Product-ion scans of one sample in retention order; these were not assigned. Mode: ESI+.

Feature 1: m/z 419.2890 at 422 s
mass/charge,Int.
419.2851,999
348.1875,37
341.2653,84
333.1891,76
293.1498,145
279.0735,37
278.0460,56
268.2214,41
265.1981,101
261.1746,37
237.1350,38
194.1231,46
183.1164,44
171.0611,39
155.0822,41
133.1038,34
109.0988,72
109.0369,55
106.0554,39
105.0749,35
105.0321,42
91.0565,38

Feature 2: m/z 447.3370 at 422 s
mass/charge,Int.
199.1543,482
197.1391,404
187.1544,390
185.1398,491
183.1222,608
171.1232,406
169.1058,702
159.1226,674
157.1063,485
155.0919,440
147.1214,414
145.1069,962
143.0898,874
133.1065,791
131.0896,720
119.0896,826
117.0738,635
107.0905,515
105.0736,999
93.0756,627
91.0581,901
81.0739,419

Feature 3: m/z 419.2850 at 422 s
mass/charge,Int.
419.2882,999
374.3165,26
362.2249,36
332.2222,21
328.8251,21
312.1735,24
293.1382,97
278.8655,21
225.0659,23
203.0825,24
194.1163,24
192.1029,23
192.0661,21
177.0944,23
171.0512,19
153.1037,34
142.0670,21
140.9767,21
131.0794,120
117.0661,25
107.0922,21
103.0620,19

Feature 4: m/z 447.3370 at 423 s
mass/charge,Int.
211.1547,267
197.1397,357
185.1394,432
183.1229,351
171.1240,304
159.1221,429
157.1058,384
147.1214,329
145.1060,999
143.0906,453
135.1221,269
133.1055,471
131.0904,463
129.0763,276
121.1068,324
119.0900,537
117.0740,319
107.0896,389
105.0741,797
95.0895,388
93.0738,483
91.0586,459

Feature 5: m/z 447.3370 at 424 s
mass/charge,Int.
211.1531,326
197.1389,301
195.1224,286
185.1376,639
183.1230,400
171.1242,304
169.1075,416
159.1233,597
157.1057,278
147.1223,306
145.1060,999
143.0910,519
133.1051,569
131.0916,424
129.0736,268
121.1066,310
119.0908,660
107.0895,573
105.0742,688
95.0891,517
93.0738,724
91.0585,759

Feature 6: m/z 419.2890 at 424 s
mass/charge,Int.
419.2888,999
363.1986,54
362.2241,38
332.8172,38
309.0768,39
293.1536,41
293.1385,63
264.2697,45
209.1434,147
207.1268,41
201.9555,44
171.0616,75
170.0713,53
147.1157,38
147.0840,41
131.0910,83
127.0723,57
125.0266,44
112.0527,38
98.0489,41
91.0587,45
88.0182,41

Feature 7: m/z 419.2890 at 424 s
mass/charge,Int.
419.2871,999
376.0652,51
374.3267,108
348.2968,62
346.2123,65
320.8642,48
293.1522,125
293.1251,59
268.9289,49
253.2503,67
250.1554,60
247.1479,55
230.1157,44
225.1698,46
215.0917,97
209.1438,111
189.1451,52
183.1199,55
166.0867,75
155.0720,73
120.0824,78
91.0595,117

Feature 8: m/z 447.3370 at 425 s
mass/charge,Int.
197.1375,250
185.1383,452
183.1225,230
181.1064,187
171.1219,279
169.1065,298
161.1375,205
159.1213,513
157.1060,432
147.1219,410
145.1061,815
143.0904,567
133.1062,469
131.0892,380
121.1068,210
119.0907,420
117.0752,262
107.0901,248
105.0746,999
95.0895,307
93.0746,586
91.0578,484

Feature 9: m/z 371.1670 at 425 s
mass/charge,Int.
332.2375,231
331.2249,126
288.8456,256
284.0961,84
278.9063,84
241.8229,68
205.8863,72
172.1357,68
154.1315,210
121.0733,65
112.1115,210
110.1051,137
102.0997,72
97.0729,86
97.0501,65
95.0099,70
85.1030,124
85.0812,124
84.1102,96
84.0865,999
81.0810,77
56.0482,72

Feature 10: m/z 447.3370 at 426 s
mass/charge,Int.
195.1241,388
185.1379,587
183.1218,388
181.1037,316
171.1230,406
169.1064,454
159.1231,647
157.1064,385
147.1230,339
145.1061,948
143.0915,518
133.1061,476
131.0916,605
129.0746,440
121.1068,306
119.0905,652
117.0740,500
107.0912,455
105.0743,999
95.0894,412
93.0754,773
91.0589,530

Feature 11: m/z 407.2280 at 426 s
mass/charge,Int.
407.2280,999
347.8235,35
309.8020,27
278.8935,25
259.1019,35
253.9636,26
237.1790,46
223.1383,30
215.0743,27
213.0926,119
184.9456,35
180.0834,31
165.0249,29
160.9864,61
148.9899,29
143.0933,27
138.9887,26
125.0713,28
122.9812,31
109.1072,26
105.0721,47
85.1088,25

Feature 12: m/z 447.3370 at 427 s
mass/charge,Int.
223.1548,332
197.1390,463
185.1376,628
183.1214,577
173.1395,344
171.1216,371
169.1080,505
159.1228,502
157.1074,358
155.0916,309
147.1212,644
145.1056,801
143.0904,504
135.1223,321
133.1058,593
131.0910,678
119.0897,999
107.0906,326
105.0741,830
95.0896,575
93.0739,840
91.0585,477
